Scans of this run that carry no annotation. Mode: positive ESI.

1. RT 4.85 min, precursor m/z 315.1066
| m/z | rel. int. |
|---|---|
| 105.031 | 23 |
| 106.039 | 7 |
| 147.081 | 4 |
| 147.119 | 5 |
| 149.058 | 100 |
| 150.061 | 8 |
| 177.088 | 16 |
| 251.196 | 5 |
| 280.261 | 7 |
| 313.160 | 5 |

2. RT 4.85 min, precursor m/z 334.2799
| m/z | rel. int. |
|---|---|
| 105.031 | 52 |
| 149.058 | 100 |
| 150.061 | 36 |
| 153.062 | 7 |
| 223.091 | 6 |
| 270.277 | 8 |
| 312.029 | 10 |
| 316.279 | 17 |
| 318.142 | 7 |
| 332.313 | 74 |

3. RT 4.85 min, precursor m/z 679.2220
| m/z | rel. int. |
|---|---|
| 173.105 | 3 |
| 331.187 | 3 |
| 337.103 | 57 |
| 338.105 | 13 |
| 365.134 | 100 |
| 366.133 | 23 |
| 367.138 | 7 |
| 463.266 | 3 |
| 475.284 | 3 |
| 676.272 | 3 |

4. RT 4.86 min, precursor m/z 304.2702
| m/z | rel. int. |
|---|---|
| 113.057 | 23 |
| 123.116 | 12 |
| 135.113 | 16 |
| 256.260 | 18 |
| 268.262 | 40 |
| 269.263 | 13 |
| 285.277 | 13 |
| 286.271 | 100 |
| 287.278 | 19 |
| 290.124 | 14 |

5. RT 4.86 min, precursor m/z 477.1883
| m/z | rel. int. |
|---|---|
| 116.063 | 79 |
| 121.062 | 74 |
| 147.115 | 74 |
| 199.055 | 74 |
| 235.057 | 74 |
| 241.160 | 74 |
| 288.204 | 100 |
| 303.038 | 74 |
| 351.100 | 82 |
| 373.178 | 79 |

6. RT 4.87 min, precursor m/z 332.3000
| m/z | rel. int. |
|---|---|
| 95.087 | 3 |
| 105.032 | 18 |
| 113.095 | 4 |
| 149.058 | 100 |
| 150.063 | 10 |
| 196.151 | 4 |
| 236.086 | 4 |
| 261.213 | 4 |
| 270.269 | 5 |
| 279.229 | 4 |

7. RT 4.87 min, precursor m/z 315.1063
| m/z | rel. int. |
|---|---|
| 105.031 | 33 |
| 105.070 | 7 |
| 106.035 | 8 |
| 149.058 | 100 |
| 150.060 | 16 |
| 155.105 | 10 |
| 177.090 | 11 |
| 280.257 | 8 |
| 298.271 | 14 |
| 313.159 | 16 |

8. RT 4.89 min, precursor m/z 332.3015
| m/z | rel. int. |
|---|---|
| 105.032 | 25 |
| 149.058 | 100 |
| 150.061 | 13 |
| 155.105 | 4 |
| 161.092 | 4 |
| 193.080 | 5 |
| 196.996 | 6 |
| 209.068 | 4 |
| 294.278 | 14 |
| 316.219 | 4 |

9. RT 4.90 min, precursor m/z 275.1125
| m/z | rel. int. |
|---|---|
| 103.075 | 44 |
| 105.031 | 68 |
| 183.101 | 42 |
| 204.045 | 42 |
| 205.017 | 46 |
| 217.081 | 63 |
| 219.097 | 42 |
| 256.259 | 100 |
| 267.137 | 46 |
| 269.084 | 51 |

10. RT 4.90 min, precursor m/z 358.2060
| m/z | rel. int. |
|---|---|
| 103.073 | 3 |
| 105.032 | 25 |
| 141.092 | 3 |
| 161.114 | 10 |
| 163.073 | 100 |
| 164.076 | 10 |
| 219.156 | 5 |
| 221.123 | 3 |
| 273.163 | 3 |
| 356.286 | 4 |

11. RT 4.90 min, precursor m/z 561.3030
| m/z | rel. int. |
|---|---|
| 213.110 | 35 |
| 227.126 | 36 |
| 355.207 | 32 |
| 369.223 | 32 |
| 373.219 | 57 |
| 387.235 | 39 |
| 401.215 | 72 |
| 525.302 | 46 |
| 543.313 | 100 |
| 544.318 | 32 |

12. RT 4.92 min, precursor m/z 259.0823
| m/z | rel. int. |
|---|---|
| 98.069 | 34 |
| 103.073 | 40 |
| 106.043 | 29 |
| 135.118 | 30 |
| 181.167 | 30 |
| 191.064 | 27 |
| 217.083 | 45 |
| 223.059 | 28 |
| 245.081 | 27 |
| 257.248 | 100 |

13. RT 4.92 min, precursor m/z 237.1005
| m/z | rel. int. |
|---|---|
| 105.032 | 64 |
| 110.098 | 7 |
| 115.073 | 100 |
| 116.075 | 8 |
| 163.071 | 31 |
| 177.090 | 67 |
| 178.093 | 13 |
| 179.099 | 6 |
| 187.092 | 7 |
| 211.203 | 11 |

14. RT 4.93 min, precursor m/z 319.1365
| m/z | rel. int. |
|---|---|
| 118.042 | 42 |
| 155.103 | 42 |
| 171.101 | 41 |
| 178.093 | 83 |
| 183.140 | 42 |
| 215.020 | 58 |
| 260.095 | 53 |
| 281.262 | 93 |
| 290.172 | 49 |
| 317.283 | 100 |

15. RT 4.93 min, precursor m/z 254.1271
| m/z | rel. int. |
|---|---|
| 102.925 | 5 |
| 105.033 | 34 |
| 106.037 | 5 |
| 115.074 | 100 |
| 116.078 | 12 |
| 163.072 | 11 |
| 177.089 | 77 |
| 178.094 | 12 |
| 211.068 | 5 |
| 252.200 | 5 |

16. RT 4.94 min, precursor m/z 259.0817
| m/z | rel. int. |
|---|---|
| 111.116 | 59 |
| 123.077 | 67 |
| 123.113 | 85 |
| 163.075 | 65 |
| 177.091 | 85 |
| 211.088 | 67 |
| 211.202 | 74 |
| 215.026 | 74 |
| 245.143 | 65 |
| 257.245 | 100 |

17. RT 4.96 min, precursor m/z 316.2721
| m/z | rel. int. |
|---|---|
| 105.032 | 23 |
| 149.058 | 100 |
| 150.062 | 9 |
| 177.089 | 14 |
| 178.093 | 5 |
| 193.122 | 4 |
| 280.204 | 4 |
| 280.260 | 5 |
| 298.270 | 7 |
| 314.157 | 7 |

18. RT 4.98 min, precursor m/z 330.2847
| m/z | rel. int. |
|---|---|
| 105.031 | 20 |
| 134.095 | 6 |
| 149.058 | 100 |
| 150.061 | 31 |
| 222.083 | 6 |
| 228.230 | 9 |
| 262.250 | 6 |
| 264.265 | 20 |
| 294.276 | 65 |
| 295.280 | 26 |

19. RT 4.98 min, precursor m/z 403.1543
| m/z | rel. int. |
|---|---|
| 105.031 | 11 |
| 111.042 | 18 |
| 129.052 | 19 |
| 163.072 | 14 |
| 183.100 | 17 |
| 201.110 | 100 |
| 202.114 | 14 |
| 255.156 | 13 |
| 329.159 | 16 |
| 401.215 | 30 |

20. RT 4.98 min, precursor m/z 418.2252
| m/z | rel. int. |
|---|---|
| 101.058 | 5 |
| 111.042 | 6 |
| 129.052 | 8 |
| 183.096 | 5 |
| 201.110 | 60 |
| 311.146 | 5 |
| 329.156 | 26 |
| 330.160 | 6 |
| 401.214 | 100 |
| 402.217 | 26 |

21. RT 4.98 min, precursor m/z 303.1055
| m/z | rel. int. |
|---|---|
| 105.031 | 85 |
| 111.078 | 62 |
| 113.057 | 52 |
| 150.949 | 55 |
| 211.944 | 57 |
| 240.197 | 65 |
| 283.846 | 67 |
| 284.108 | 57 |
| 285.274 | 92 |
| 286.282 | 100 |

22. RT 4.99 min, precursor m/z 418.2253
| m/z | rel. int. |
|---|---|
| 101.059 | 9 |
| 111.043 | 9 |
| 129.053 | 8 |
| 183.098 | 7 |
| 201.110 | 40 |
| 225.141 | 7 |
| 329.158 | 17 |
| 401.215 | 100 |
| 402.217 | 26 |
| 403.215 | 10 |

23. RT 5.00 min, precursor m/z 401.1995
| m/z | rel. int. |
|---|---|
| 101.058 | 13 |
| 111.042 | 25 |
| 129.052 | 34 |
| 163.073 | 25 |
| 183.099 | 31 |
| 201.110 | 100 |
| 202.114 | 15 |
| 255.157 | 15 |
| 329.158 | 22 |
| 399.234 | 13 |

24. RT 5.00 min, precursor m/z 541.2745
| m/z | rel. int. |
|---|---|
| 109.119 | 64 |
| 251.241 | 62 |
| 303.118 | 84 |
| 337.104 | 73 |
| 459.322 | 78 |
| 498.490 | 98 |
| 507.379 | 73 |
| 507.486 | 82 |
| 510.000 | 100 |
| 539.313 | 71 |

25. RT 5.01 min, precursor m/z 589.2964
| m/z | rel. int. |
|---|---|
| 125.093 | 21 |
| 213.109 | 50 |
| 227.126 | 50 |
| 383.205 | 44 |
| 397.217 | 39 |
| 401.214 | 100 |
| 415.231 | 50 |
| 553.299 | 57 |
| 571.308 | 68 |
| 572.314 | 21 |

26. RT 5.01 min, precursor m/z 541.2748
| m/z | rel. int. |
|---|---|
| 167.103 | 67 |
| 285.141 | 65 |
| 353.238 | 75 |
| 381.147 | 65 |
| 434.137 | 65 |
| 498.493 | 100 |
| 505.366 | 67 |
| 507.494 | 97 |
| 507.993 | 80 |
| 539.244 | 85 |

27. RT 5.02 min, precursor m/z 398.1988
| m/z | rel. int. |
|---|---|
| 105.031 | 44 |
| 177.089 | 100 |
| 178.093 | 16 |
| 187.091 | 5 |
| 220.099 | 5 |
| 259.154 | 14 |
| 293.146 | 6 |
| 299.158 | 7 |
| 363.178 | 61 |
| 364.179 | 16 |

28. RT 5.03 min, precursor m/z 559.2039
| m/z | rel. int. |
|---|---|
| 111.041 | 41 |
| 195.094 | 50 |
| 261.108 | 58 |
| 267.056 | 34 |
| 365.134 | 100 |
| 430.285 | 32 |
| 503.330 | 30 |
| 523.366 | 35 |
| 549.771 | 32 |
| 557.311 | 33 |

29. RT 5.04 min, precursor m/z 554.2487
| m/z | rel. int. |
|---|---|
| 105.035 | 50 |
| 177.088 | 87 |
| 261.067 | 56 |
| 281.055 | 68 |
| 307.178 | 50 |
| 359.130 | 68 |
| 519.328 | 56 |
| 537.239 | 100 |
| 537.339 | 52 |
| 538.253 | 56 |

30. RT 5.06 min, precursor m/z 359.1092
| m/z | rel. int. |
|---|---|
| 105.032 | 34 |
| 117.068 | 3 |
| 129.114 | 2 |
| 149.061 | 2 |
| 155.116 | 3 |
| 161.093 | 2 |
| 163.074 | 100 |
| 164.077 | 11 |
| 215.111 | 3 |
| 279.150 | 2 |

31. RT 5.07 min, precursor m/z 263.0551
| m/z | rel. int. |
|---|---|
| 107.081 | 7 |
| 115.055 | 7 |
| 141.089 | 8 |
| 165.091 | 6 |
| 182.068 | 6 |
| 183.078 | 6 |
| 205.123 | 8 |
| 216.036 | 7 |
| 244.067 | 6 |
| 261.107 | 100 |

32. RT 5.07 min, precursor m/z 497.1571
| m/z | rel. int. |
|---|---|
| 105.033 | 100 |
| 125.060 | 49 |
| 178.998 | 43 |
| 261.108 | 48 |
| 263.062 | 48 |
| 303.108 | 48 |
| 337.106 | 58 |
| 343.122 | 45 |
| 477.492 | 45 |
| 495.297 | 51 |

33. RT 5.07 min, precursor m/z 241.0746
| m/z | rel. int. |
|---|---|
| 105.033 | 100 |
| 106.036 | 11 |
| 107.085 | 9 |
| 109.097 | 9 |
| 121.064 | 22 |
| 163.072 | 34 |
| 163.151 | 9 |
| 196.065 | 9 |
| 210.084 | 10 |
| 225.142 | 10 |

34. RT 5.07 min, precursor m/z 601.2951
| m/z | rel. int. |
|---|---|
| 125.093 | 22 |
| 227.125 | 29 |
| 261.105 | 22 |
| 365.133 | 100 |
| 397.223 | 21 |
| 413.209 | 25 |
| 583.310 | 49 |
| 584.318 | 15 |
| 586.323 | 12 |
| 599.367 | 11 |

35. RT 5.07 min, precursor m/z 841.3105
| m/z | rel. int. |
|---|---|
| 116.061 | 72 |
| 155.091 | 74 |
| 171.118 | 72 |
| 213.118 | 95 |
| 279.166 | 85 |
| 375.204 | 100 |
| 437.237 | 79 |
| 781.324 | 82 |
| 838.410 | 82 |
| 839.332 | 87 |

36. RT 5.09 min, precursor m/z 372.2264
| m/z | rel. int. |
|---|---|
| 149.060 | 7 |
| 236.125 | 8 |
| 284.139 | 5 |
| 327.181 | 9 |
| 328.189 | 5 |
| 340.181 | 16 |
| 341.183 | 9 |
| 356.209 | 100 |
| 357.215 | 23 |
| 358.224 | 5 |

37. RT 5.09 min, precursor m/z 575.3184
| m/z | rel. int. |
|---|---|
| 125.094 | 30 |
| 227.125 | 76 |
| 245.136 | 26 |
| 337.103 | 33 |
| 369.223 | 55 |
| 387.235 | 100 |
| 415.231 | 72 |
| 539.318 | 46 |
| 557.328 | 92 |
| 558.331 | 36 |

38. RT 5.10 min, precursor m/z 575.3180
| m/z | rel. int. |
|---|---|
| 227.126 | 63 |
| 245.137 | 27 |
| 337.101 | 23 |
| 369.225 | 43 |
| 387.234 | 100 |
| 388.236 | 21 |
| 415.230 | 48 |
| 539.320 | 31 |
| 557.328 | 61 |
| 558.335 | 21 |

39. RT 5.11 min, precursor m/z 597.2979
| m/z | rel. int. |
|---|---|
| 219.097 | 25 |
| 227.132 | 26 |
| 249.087 | 29 |
| 283.143 | 26 |
| 337.102 | 25 |
| 365.122 | 32 |
| 499.195 | 26 |
| 577.532 | 33 |
| 594.323 | 24 |
| 595.341 | 100 |

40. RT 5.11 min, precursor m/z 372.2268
| m/z | rel. int. |
|---|---|
| 134.094 | 11 |
| 223.124 | 13 |
| 284.141 | 17 |
| 312.154 | 14 |
| 313.165 | 12 |
| 328.193 | 21 |
| 340.176 | 24 |
| 341.182 | 17 |
| 356.208 | 100 |
| 357.208 | 51 |

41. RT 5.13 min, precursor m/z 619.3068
| m/z | rel. int. |
|---|---|
| 111.042 | 34 |
| 129.052 | 18 |
| 201.109 | 85 |
| 273.168 | 56 |
| 401.214 | 100 |
| 402.217 | 17 |
| 473.272 | 19 |
| 529.259 | 15 |
| 601.319 | 92 |
| 602.323 | 34 |

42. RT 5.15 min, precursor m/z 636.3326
| m/z | rel. int. |
|---|---|
| 111.042 | 26 |
| 201.109 | 68 |
| 273.167 | 32 |
| 337.101 | 18 |
| 401.215 | 71 |
| 402.217 | 18 |
| 529.261 | 21 |
| 601.320 | 100 |
| 602.323 | 40 |
| 619.332 | 30 |

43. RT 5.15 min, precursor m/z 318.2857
| m/z | rel. int. |
|---|---|
| 105.031 | 12 |
| 109.102 | 4 |
| 149.060 | 8 |
| 150.061 | 14 |
| 177.088 | 12 |
| 193.017 | 4 |
| 282.280 | 10 |
| 300.287 | 22 |
| 301.294 | 7 |
| 316.318 | 100 |

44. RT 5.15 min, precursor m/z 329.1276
| m/z | rel. int. |
|---|---|
| 119.084 | 12 |
| 124.092 | 11 |
| 135.114 | 26 |
| 149.058 | 58 |
| 151.146 | 12 |
| 153.125 | 22 |
| 191.177 | 100 |
| 209.189 | 16 |
| 268.261 | 40 |
| 275.076 | 17 |

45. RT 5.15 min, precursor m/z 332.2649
| m/z | rel. int. |
|---|---|
| 105.032 | 47 |
| 107.083 | 20 |
| 135.115 | 36 |
| 136.118 | 20 |
| 149.058 | 100 |
| 151.147 | 13 |
| 153.125 | 36 |
| 191.178 | 51 |
| 209.187 | 24 |
| 269.266 | 17 |

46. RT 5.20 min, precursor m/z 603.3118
| m/z | rel. int. |
|---|---|
| 227.127 | 49 |
| 365.131 | 17 |
| 366.138 | 19 |
| 397.222 | 42 |
| 398.223 | 15 |
| 415.231 | 100 |
| 567.312 | 50 |
| 585.321 | 51 |
| 586.331 | 17 |
| 603.318 | 15 |

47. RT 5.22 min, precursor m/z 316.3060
| m/z | rel. int. |
|---|---|
| 105.033 | 46 |
| 106.086 | 7 |
| 149.058 | 100 |
| 150.062 | 20 |
| 226.082 | 21 |
| 235.090 | 10 |
| 257.067 | 10 |
| 269.267 | 7 |
| 275.078 | 16 |
| 314.159 | 6 |

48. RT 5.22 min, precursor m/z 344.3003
| m/z | rel. int. |
|---|---|
| 94.065 | 8 |
| 105.032 | 41 |
| 163.074 | 100 |
| 164.075 | 20 |
| 276.266 | 8 |
| 278.283 | 17 |
| 308.292 | 87 |
| 309.296 | 20 |
| 310.302 | 9 |
| 326.300 | 9 |

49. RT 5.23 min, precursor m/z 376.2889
| m/z | rel. int. |
|---|---|
| 105.031 | 66 |
| 106.034 | 11 |
| 111.042 | 26 |
| 129.052 | 13 |
| 177.089 | 100 |
| 178.092 | 23 |
| 183.101 | 30 |
| 191.179 | 18 |
| 201.112 | 15 |
| 255.157 | 11 |

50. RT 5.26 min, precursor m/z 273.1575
| m/z | rel. int. |
|---|---|
| 101.058 | 19 |
| 109.099 | 7 |
| 111.042 | 93 |
| 129.053 | 100 |
| 130.060 | 8 |
| 183.099 | 37 |
| 184.100 | 6 |
| 201.110 | 80 |
| 202.111 | 18 |
| 257.244 | 10 |

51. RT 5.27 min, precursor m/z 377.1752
| m/z | rel. int. |
|---|---|
| 105.032 | 56 |
| 106.036 | 17 |
| 111.041 | 14 |
| 135.115 | 27 |
| 157.120 | 56 |
| 177.089 | 100 |
| 191.177 | 62 |
| 201.110 | 22 |
| 213.108 | 15 |
| 253.212 | 18 |

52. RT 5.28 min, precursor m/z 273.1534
| m/z | rel. int. |
|---|---|
| 97.102 | 20 |
| 101.058 | 39 |
| 102.064 | 24 |
| 111.042 | 100 |
| 129.054 | 80 |
| 151.118 | 22 |
| 183.098 | 24 |
| 201.107 | 59 |
| 230.043 | 18 |
| 269.003 | 21 |

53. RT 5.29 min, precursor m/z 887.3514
| m/z | rel. int. |
|---|---|
| 155.067 | 54 |
| 177.086 | 49 |
| 184.120 | 51 |
| 417.705 | 52 |
| 496.148 | 92 |
| 525.227 | 54 |
| 844.344 | 51 |
| 866.407 | 78 |
| 883.423 | 60 |
| 884.438 | 100 |

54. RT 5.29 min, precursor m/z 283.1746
| m/z | rel. int. |
|---|---|
| 105.032 | 64 |
| 107.087 | 62 |
| 149.130 | 57 |
| 151.116 | 64 |
| 167.100 | 60 |
| 187.143 | 57 |
| 225.225 | 60 |
| 229.208 | 62 |
| 243.099 | 100 |
| 266.141 | 64 |

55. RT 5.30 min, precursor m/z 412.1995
| m/z | rel. int. |
|---|---|
| 105.032 | 20 |
| 111.042 | 3 |
| 123.043 | 3 |
| 177.089 | 100 |
| 178.093 | 14 |
| 195.099 | 4 |
| 201.109 | 11 |
| 273.167 | 13 |
| 377.190 | 8 |
| 395.201 | 5 |

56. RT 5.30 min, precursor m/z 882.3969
| m/z | rel. int. |
|---|---|
| 155.069 | 100 |
| 173.076 | 62 |
| 203.021 | 43 |
| 217.102 | 57 |
| 242.783 | 43 |
| 263.130 | 42 |
| 417.183 | 62 |
| 590.147 | 48 |
| 684.232 | 42 |
| 866.408 | 55 |

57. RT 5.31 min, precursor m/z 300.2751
| m/z | rel. int. |
|---|---|
| 177.088 | 9 |
| 252.268 | 9 |
| 253.270 | 5 |
| 257.241 | 10 |
| 258.249 | 4 |
| 264.265 | 4 |
| 265.251 | 6 |
| 282.277 | 100 |
| 283.278 | 23 |
| 285.278 | 5 |

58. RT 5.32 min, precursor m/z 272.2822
| m/z | rel. int. |
|---|---|
| 105.034 | 16 |
| 130.058 | 16 |
| 149.060 | 19 |
| 158.194 | 16 |
| 159.118 | 16 |
| 219.142 | 14 |
| 237.185 | 15 |
| 255.177 | 15 |
| 270.276 | 15 |
| 270.311 | 100 |

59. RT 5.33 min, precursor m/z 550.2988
| m/z | rel. int. |
|---|---|
| 111.041 | 16 |
| 115.073 | 55 |
| 273.168 | 82 |
| 274.173 | 19 |
| 315.177 | 88 |
| 401.214 | 100 |
| 402.220 | 22 |
| 473.270 | 20 |
| 515.281 | 41 |
| 533.294 | 30 |

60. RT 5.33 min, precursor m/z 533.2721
| m/z | rel. int. |
|---|---|
| 111.042 | 12 |
| 115.074 | 55 |
| 201.110 | 20 |
| 273.167 | 97 |
| 315.179 | 100 |
| 316.182 | 30 |
| 401.213 | 58 |
| 402.217 | 12 |
| 473.273 | 17 |
| 515.282 | 32 |

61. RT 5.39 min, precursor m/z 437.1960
| m/z | rel. int. |
|---|---|
| 105.033 | 100 |
| 122.081 | 44 |
| 175.141 | 21 |
| 177.089 | 61 |
| 208.103 | 21 |
| 239.147 | 21 |
| 287.101 | 21 |
| 417.235 | 45 |
| 421.350 | 26 |
| 434.181 | 23 |

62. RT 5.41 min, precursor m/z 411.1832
| m/z | rel. int. |
|---|---|
| 105.031 | 28 |
| 121.025 | 11 |
| 177.088 | 100 |
| 178.091 | 25 |
| 193.085 | 11 |
| 201.109 | 27 |
| 217.081 | 14 |
| 273.166 | 41 |
| 274.168 | 11 |
| 377.194 | 33 |

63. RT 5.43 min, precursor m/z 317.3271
| m/z | rel. int. |
|---|---|
| 105.032 | 26 |
| 106.036 | 5 |
| 121.097 | 3 |
| 149.058 | 100 |
| 150.061 | 16 |
| 151.059 | 3 |
| 177.087 | 6 |
| 178.091 | 3 |
| 282.244 | 3 |
| 297.065 | 4 |

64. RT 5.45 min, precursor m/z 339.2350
| m/z | rel. int. |
|---|---|
| 163.075 | 6 |
| 202.059 | 2 |
| 337.017 | 2 |
| 337.102 | 100 |
| 337.231 | 4 |

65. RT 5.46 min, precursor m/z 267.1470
| m/z | rel. int. |
|---|---|
| 105.032 | 37 |
| 106.033 | 3 |
| 149.021 | 4 |
| 149.058 | 100 |
| 150.062 | 15 |
| 177.093 | 4 |
| 247.086 | 3 |
| 249.143 | 3 |
| 265.142 | 6 |
| 265.178 | 4 |

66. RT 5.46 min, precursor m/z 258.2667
| m/z | rel. int. |
|---|---|
| 97.100 | 29 |
| 113.059 | 29 |
| 140.165 | 33 |
| 163.074 | 60 |
| 171.101 | 33 |
| 187.151 | 30 |
| 189.112 | 35 |
| 236.000 | 33 |
| 240.267 | 100 |
| 256.262 | 44 |

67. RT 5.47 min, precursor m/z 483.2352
| m/z | rel. int. |
|---|---|
| 105.034 | 37 |
| 121.995 | 23 |
| 141.110 | 34 |
| 177.086 | 34 |
| 225.106 | 31 |
| 263.124 | 49 |
| 273.171 | 100 |
| 274.178 | 40 |
| 465.330 | 23 |
| 481.301 | 45 |

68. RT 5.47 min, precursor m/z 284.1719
| m/z | rel. int. |
|---|---|
| 105.031 | 27 |
| 145.098 | 5 |
| 147.127 | 4 |
| 149.058 | 100 |
| 150.062 | 7 |
| 163.074 | 6 |
| 173.155 | 4 |
| 185.113 | 4 |
| 240.126 | 5 |
| 267.150 | 8 |

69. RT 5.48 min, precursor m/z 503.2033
| m/z | rel. int. |
|---|---|
| 154.092 | 62 |
| 163.076 | 94 |
| 184.074 | 56 |
| 248.125 | 60 |
| 315.234 | 58 |
| 356.166 | 62 |
| 365.168 | 77 |
| 365.677 | 100 |
| 422.264 | 60 |
| 501.319 | 65 |

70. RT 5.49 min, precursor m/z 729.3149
| m/z | rel. int. |
|---|---|
| 109.101 | 30 |
| 125.053 | 36 |
| 174.143 | 31 |
| 201.110 | 31 |
| 257.072 | 31 |
| 337.118 | 42 |
| 529.239 | 35 |
| 639.276 | 48 |
| 727.310 | 100 |
| 727.385 | 85 |

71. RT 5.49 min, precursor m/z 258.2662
| m/z | rel. int. |
|---|---|
| 97.063 | 83 |
| 119.084 | 66 |
| 129.053 | 77 |
| 217.076 | 71 |
| 219.206 | 69 |
| 238.177 | 69 |
| 240.231 | 100 |
| 240.265 | 63 |
| 241.228 | 63 |
| 242.221 | 66 |

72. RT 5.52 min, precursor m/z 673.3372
| m/z | rel. int. |
|---|---|
| 105.032 | 31 |
| 149.059 | 43 |
| 163.075 | 44 |
| 174.973 | 21 |
| 201.109 | 41 |
| 221.135 | 28 |
| 273.167 | 100 |
| 274.169 | 26 |
| 359.149 | 36 |
| 532.117 | 21 |

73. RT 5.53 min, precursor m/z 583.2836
| m/z | rel. int. |
|---|---|
| 250.813 | 47 |
| 271.164 | 43 |
| 284.185 | 100 |
| 337.103 | 46 |
| 363.248 | 49 |
| 365.141 | 46 |
| 399.232 | 83 |
| 402.210 | 56 |
| 441.204 | 40 |
| 499.195 | 53 |

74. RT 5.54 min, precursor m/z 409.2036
| m/z | rel. int. |
|---|---|
| 105.031 | 9 |
| 119.047 | 30 |
| 177.089 | 31 |
| 178.094 | 8 |
| 191.104 | 100 |
| 192.108 | 17 |
| 215.125 | 8 |
| 273.164 | 12 |
| 287.180 | 8 |
| 391.208 | 11 |

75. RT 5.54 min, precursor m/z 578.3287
| m/z | rel. int. |
|---|---|
| 101.057 | 8 |
| 111.043 | 13 |
| 143.104 | 25 |
| 201.111 | 11 |
| 273.169 | 9 |
| 311.126 | 8 |
| 401.214 | 29 |
| 402.215 | 13 |
| 471.257 | 100 |
| 472.260 | 23 |

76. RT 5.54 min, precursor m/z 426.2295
| m/z | rel. int. |
|---|---|
| 105.031 | 13 |
| 119.048 | 25 |
| 136.919 | 9 |
| 177.088 | 23 |
| 191.104 | 100 |
| 192.108 | 13 |
| 273.167 | 8 |
| 305.113 | 8 |
| 341.128 | 8 |
| 391.209 | 15 |

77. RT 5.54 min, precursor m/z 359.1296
| m/z | rel. int. |
|---|---|
| 105.031 | 28 |
| 153.089 | 2 |
| 163.073 | 100 |
| 164.077 | 12 |
| 177.088 | 3 |
| 191.141 | 2 |

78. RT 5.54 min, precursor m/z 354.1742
| m/z | rel. int. |
|---|---|
| 105.031 | 17 |
| 177.089 | 100 |
| 178.093 | 14 |
| 215.126 | 21 |
| 216.129 | 13 |
| 233.075 | 11 |
| 258.148 | 8 |
| 261.219 | 11 |
| 291.049 | 10 |
| 293.039 | 14 |

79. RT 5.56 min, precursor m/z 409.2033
| m/z | rel. int. |
|---|---|
| 105.031 | 34 |
| 119.046 | 33 |
| 177.088 | 73 |
| 191.104 | 100 |
| 192.107 | 14 |
| 201.109 | 23 |
| 273.166 | 20 |
| 287.181 | 18 |
| 347.107 | 18 |
| 407.231 | 16 |

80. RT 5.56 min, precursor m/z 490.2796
| m/z | rel. int. |
|---|---|
| 101.060 | 16 |
| 201.109 | 38 |
| 237.146 | 19 |
| 255.158 | 100 |
| 256.163 | 18 |
| 273.169 | 88 |
| 383.207 | 17 |
| 401.216 | 96 |
| 402.221 | 24 |
| 473.275 | 26 |

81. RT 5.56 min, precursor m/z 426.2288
| m/z | rel. int. |
|---|---|
| 105.030 | 43 |
| 119.048 | 29 |
| 177.088 | 100 |
| 191.105 | 90 |
| 192.108 | 21 |
| 305.103 | 18 |
| 321.289 | 25 |
| 341.126 | 20 |
| 364.146 | 14 |
| 391.205 | 15 |

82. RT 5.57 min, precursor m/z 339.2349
| m/z | rel. int. |
|---|---|
| 105.034 | 4 |
| 163.073 | 6 |
| 171.100 | 3 |
| 205.128 | 3 |
| 280.187 | 3 |
| 323.262 | 3 |
| 337.102 | 100 |
| 337.193 | 8 |
| 337.230 | 7 |
| 337.274 | 4 |

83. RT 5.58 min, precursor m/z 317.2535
| m/z | rel. int. |
|---|---|
| 105.033 | 36 |
| 111.115 | 12 |
| 141.094 | 9 |
| 147.112 | 8 |
| 149.058 | 100 |
| 177.088 | 27 |
| 253.249 | 11 |
| 263.233 | 9 |
| 281.245 | 14 |
| 297.294 | 11 |

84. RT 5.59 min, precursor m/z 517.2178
| m/z | rel. int. |
|---|---|
| 163.074 | 100 |
| 164.079 | 33 |
| 188.105 | 29 |
| 211.129 | 29 |
| 231.122 | 29 |
| 329.213 | 56 |
| 395.300 | 28 |
| 503.304 | 33 |
| 514.266 | 37 |
| 515.367 | 43 |

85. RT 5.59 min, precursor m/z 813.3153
| m/z | rel. int. |
|---|---|
| 105.067 | 93 |
| 131.085 | 59 |
| 143.087 | 83 |
| 145.099 | 80 |
| 164.097 | 61 |
| 445.234 | 65 |
| 513.251 | 65 |
| 611.752 | 67 |
| 619.223 | 100 |
| 810.393 | 70 |

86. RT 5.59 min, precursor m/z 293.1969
| m/z | rel. int. |
|---|---|
| 99.048 | 38 |
| 151.110 | 100 |
| 168.138 | 34 |
| 177.128 | 64 |
| 179.065 | 34 |
| 223.129 | 53 |
| 237.202 | 32 |
| 275.203 | 57 |
| 277.209 | 42 |
| 291.159 | 61 |

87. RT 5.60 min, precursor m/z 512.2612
| m/z | rel. int. |
|---|---|
| 111.043 | 29 |
| 141.117 | 12 |
| 183.097 | 12 |
| 201.110 | 17 |
| 202.110 | 15 |
| 203.114 | 15 |
| 227.169 | 14 |
| 277.141 | 33 |
| 401.215 | 100 |
| 402.221 | 12 |

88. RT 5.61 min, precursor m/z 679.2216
| m/z | rel. int. |
|---|---|
| 237.046 | 3 |
| 265.072 | 3 |
| 265.843 | 3 |
| 267.173 | 4 |
| 337.102 | 54 |
| 338.105 | 16 |
| 339.102 | 7 |
| 365.134 | 100 |
| 366.136 | 20 |
| 367.136 | 6 |

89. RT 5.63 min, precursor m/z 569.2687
| m/z | rel. int. |
|---|---|
| 141.127 | 31 |
| 189.112 | 47 |
| 291.195 | 37 |
| 301.676 | 32 |
| 337.103 | 100 |
| 369.141 | 33 |
| 369.202 | 34 |
| 531.355 | 36 |
| 551.309 | 36 |
| 567.349 | 45 |

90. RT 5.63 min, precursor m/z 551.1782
| m/z | rel. int. |
|---|---|
| 105.031 | 100 |
| 248.914 | 85 |
| 321.103 | 97 |
| 330.201 | 100 |
| 337.106 | 87 |
| 366.141 | 95 |
| 535.329 | 74 |
| 548.354 | 82 |
| 549.305 | 90 |
| 549.336 | 85 |

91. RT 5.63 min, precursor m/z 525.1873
| m/z | rel. int. |
|---|---|
| 147.095 | 51 |
| 163.074 | 47 |
| 177.088 | 58 |
| 178.097 | 49 |
| 223.177 | 47 |
| 333.200 | 58 |
| 369.225 | 49 |
| 377.194 | 100 |
| 507.328 | 53 |
| 522.340 | 63 |

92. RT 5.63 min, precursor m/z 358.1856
| m/z | rel. int. |
|---|---|
| 105.032 | 28 |
| 106.034 | 3 |
| 116.055 | 2 |
| 154.097 | 2 |
| 163.073 | 100 |
| 164.077 | 12 |
| 183.115 | 3 |
| 230.076 | 3 |
| 244.135 | 2 |
| 321.231 | 3 |

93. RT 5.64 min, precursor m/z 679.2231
| m/z | rel. int. |
|---|---|
| 95.085 | 3 |
| 335.177 | 5 |
| 337.102 | 66 |
| 338.105 | 15 |
| 339.103 | 4 |
| 365.133 | 100 |
| 366.137 | 22 |
| 444.090 | 3 |
| 533.718 | 3 |
| 677.316 | 10 |

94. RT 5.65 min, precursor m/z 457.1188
| m/z | rel. int. |
|---|---|
| 105.031 | 53 |
| 105.994 | 8 |
| 106.037 | 24 |
| 141.109 | 11 |
| 163.151 | 11 |
| 177.089 | 100 |
| 178.093 | 23 |
| 190.103 | 9 |
| 281.061 | 11 |
| 298.141 | 9 |

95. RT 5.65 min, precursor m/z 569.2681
| m/z | rel. int. |
|---|---|
| 149.057 | 57 |
| 175.107 | 62 |
| 273.169 | 100 |
| 278.181 | 71 |
| 284.118 | 60 |
| 299.140 | 67 |
| 329.173 | 64 |
| 337.105 | 67 |
| 523.268 | 60 |
| 536.998 | 62 |

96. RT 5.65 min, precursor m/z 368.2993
| m/z | rel. int. |
|---|---|
| 95.083 | 11 |
| 105.066 | 8 |
| 106.083 | 8 |
| 119.021 | 7 |
| 221.112 | 5 |
| 277.214 | 8 |
| 307.263 | 70 |
| 350.270 | 5 |
| 365.135 | 7 |
| 366.137 | 100 |

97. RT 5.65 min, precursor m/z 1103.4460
| m/z | rel. int. |
|---|---|
| 155.051 | 49 |
| 155.072 | 49 |
| 299.178 | 47 |
| 439.139 | 51 |
| 1098.549 | 49 |
| 1099.452 | 91 |
| 1099.523 | 100 |
| 1100.459 | 58 |
| 1100.542 | 75 |
| 1101.463 | 72 |

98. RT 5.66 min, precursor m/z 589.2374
| m/z | rel. int. |
|---|---|
| 105.031 | 28 |
| 111.043 | 22 |
| 149.056 | 32 |
| 227.125 | 21 |
| 351.110 | 25 |
| 380.309 | 19 |
| 410.325 | 100 |
| 428.337 | 24 |
| 572.374 | 62 |
| 587.326 | 27 |

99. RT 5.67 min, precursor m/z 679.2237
| m/z | rel. int. |
|---|---|
| 137.105 | 3 |
| 310.203 | 3 |
| 337.101 | 54 |
| 337.236 | 4 |
| 338.104 | 14 |
| 340.116 | 3 |
| 351.118 | 6 |
| 365.133 | 100 |
| 366.138 | 28 |
| 661.397 | 3 |

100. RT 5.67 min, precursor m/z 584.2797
| m/z | rel. int. |
|---|---|
| 105.031 | 12 |
| 149.057 | 100 |
| 201.109 | 11 |
| 245.130 | 12 |
| 273.167 | 16 |
| 349.164 | 14 |
| 401.213 | 32 |
| 402.220 | 11 |
| 408.046 | 12 |
| 445.233 | 15 |

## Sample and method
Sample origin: Homo sapiens
MS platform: maXis
Sample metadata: material: skin swab
Data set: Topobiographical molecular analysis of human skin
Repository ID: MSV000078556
